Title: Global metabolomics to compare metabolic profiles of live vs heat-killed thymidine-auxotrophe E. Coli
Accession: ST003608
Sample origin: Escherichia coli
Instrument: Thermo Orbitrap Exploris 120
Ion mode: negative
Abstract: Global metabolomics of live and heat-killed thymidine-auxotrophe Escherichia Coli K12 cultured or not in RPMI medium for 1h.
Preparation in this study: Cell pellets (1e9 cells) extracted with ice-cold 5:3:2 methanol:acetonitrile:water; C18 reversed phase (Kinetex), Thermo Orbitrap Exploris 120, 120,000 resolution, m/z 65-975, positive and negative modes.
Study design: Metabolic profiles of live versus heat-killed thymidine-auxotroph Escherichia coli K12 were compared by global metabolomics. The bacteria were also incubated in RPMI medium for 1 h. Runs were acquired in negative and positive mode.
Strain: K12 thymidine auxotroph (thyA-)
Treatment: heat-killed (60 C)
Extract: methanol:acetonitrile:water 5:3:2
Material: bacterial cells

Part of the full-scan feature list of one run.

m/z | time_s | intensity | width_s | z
329.270 | 215 | 6.7e4 | 2 | -
762.425 | 216 | 1.4e5 | 27 | -
160.868 | 216 | 1.6e5 | 10 | -
817.492 | 216 | 7.7e4 | 2 | -
118.927 | 216 | 3.7e5 | 4 | -
156.945 | 216 | 1.4e5 | 32 | -
118.016 | 216 | 1.2e5 | 25 | -
425.071 | 216 | 9.7e4 | 7 | -
618.485 | 216 | 1.2e5 | 3 | -
471.274 | 216 | 1.1e5 | 6 | -
501.248 | 216 | 9.1e4 | 1 | -
515.362 | 216 | 8.0e4 | 2 | -
229.067 | 216 | 7.4e4 | 4 | -
511.334 | 217 | 1.4e5 | 5 | -
72.607 | 217 | 1.1e5 | 46 | -
389.296 | 217 | 1.0e5 | 3 | -
162.866 | 217 | 8.2e4 | 5 | -
437.305 | 217 | 3.6e5 | 30 | -
705.581 | 217 | 3.5e5 | 14 | -
179.071 | 217 | 9.6e4 | 2 | -
365.285 | 217 | 1.8e5 | 5 | -
642.575 | 217 | 8.8e4 | 4 | -
301.095 | 217 | 6.5e4 | 2 | -
595.373 | 217 | 6.2e4 | 2 | -
448.238 | 217 | 6.1e4 | 2 | -
75.395 | 218 | 7.0e5 | 46 | -
118.927 | 218 | 3.9e5 | 1 | -
713.426 | 218 | 3.3e5 | 7 | -
159.939 | 218 | 3.2e5 | 12 | -
91.317 | 218 | 2.1e5 | 7 | -
134.897 | 218 | 1.8e5 | 2 | -
760.510 | 218 | 1.8e5 | 15 | -
411.288 | 218 | 1.4e5 | 4 | -
169.389 | 218 | 1.2e5 | 3 | -
708.581 | 218 | 1.2e5 | 4 | -
759.528 | 218 | 1.1e5 | 8 | -
145.027 | 218 | 1.1e5 | 4 | -
367.216 | 218 | 1.0e5 | 2 | -
579.357 | 218 | 9.5e4 | 4 | -
517.261 | 218 | 8.9e4 | 2 | -
343.041 | 218 | 7.9e4 | 2 | -
369.268 | 218 | 4.0e5 | 6 | -
734.436 | 218 | 1.3e5 | 8 | -
413.231 | 218 | 1.1e5 | 8 | -
293.176 | 218 | 1.1e5 | 5 | -
275.059 | 218 | 9.6e4 | 11 | -
695.543 | 218 | 8.9e4 | 5 | -
664.484 | 218 | 8.1e4 | 2 | -
798.558 | 218 | 7.9e4 | 4 | -
694.270 | 218 | 1.2e5 | 19 | -
161.100 | 218 | 1.1e5 | 6 | -
137.024 | 218 | 8.2e4 | 5 | -
569.344 | 218 | 8.1e4 | 6 | -
402.144 | 218 | 1.2e5 | 2 | -
407.061 | 218 | 1.0e5 | 8 | -
677.500 | 218 | 1.0e5 | 5 | -
694.547 | 218 | 1.0e5 | 9 | -
419.169 | 218 | 9.9e4 | 4 | -
343.181 | 218 | 9.3e4 | 1 | -
662.378 | 218 | 8.6e4 | 3 | -
546.240 | 218 | 6.6e4 | 2 | -
344.175 | 219 | 6.7e5 | 45 | -
420.153 | 219 | 2.8e5 | 20 | -
583.399 | 219 | 1.9e5 | 12 | -
311.981 | 219 | 1.2e5 | 11 | -
539.390 | 219 | 1.2e5 | 6 | -
828.569 | 219 | 7.7e4 | 3 | -
794.582 | 219 | 7.4e4 | 1 | -
156.866 | 219 | 6.8e4 | 4 | -
155.866 | 219 | 5.8e5 | 41 | -
447.235 | 219 | 3.6e5 | 20 | -
759.508 | 219 | 2.6e5 | 8 | -
444.261 | 219 | 2.0e5 | 3 | -
127.341 | 219 | 1.5e5 | 1 | -
157.863 | 219 | 1.1e5 | 11 | -
351.069 | 219 | 8.8e4 | 6 | -
135.903 | 219 | 8.8e4 | 5 | -
118.927 | 219 | 4.5e5 | 2 | -
615.371 | 219 | 1.1e5 | 8 | -
280.974 | 219 | 1.0e5 | 7 | -
900.626 | 219 | 8.4e4 | 4 | -
339.231 | 219 | 1.2e5 | 21 | -
657.456 | 219 | 7.7e4 | 2 | -
848.593 | 219 | 6.8e4 | 2 | -
753.590 | 220 | 1.0e5 | 2 | -
591.343 | 220 | 9.7e4 | 2 | -
160.937 | 220 | 8.8e4 | 4 | -
378.293 | 220 | 6.9e4 | 2 | -
585.528 | 220 | 6.5e4 | 3 | -
83.025 | 220 | 4.2e5 | 2 | -
677.588 | 220 | 2.8e5 | 28 | -
445.256 | 220 | 2.2e5 | 3 | -
127.341 | 220 | 1.4e5 | 4 | -
280.046 | 220 | 1.4e5 | 18 | -
705.569 | 220 | 1.3e5 | 3 | -
631.365 | 220 | 1.1e5 | 6 | -
720.436 | 220 | 1.0e5 | 5 | -
169.389 | 220 | 9.6e4 | 4 | -
712.572 | 220 | 8.5e4 | 3 | -
444.261 | 220 | 1.6e5 | 2 | -
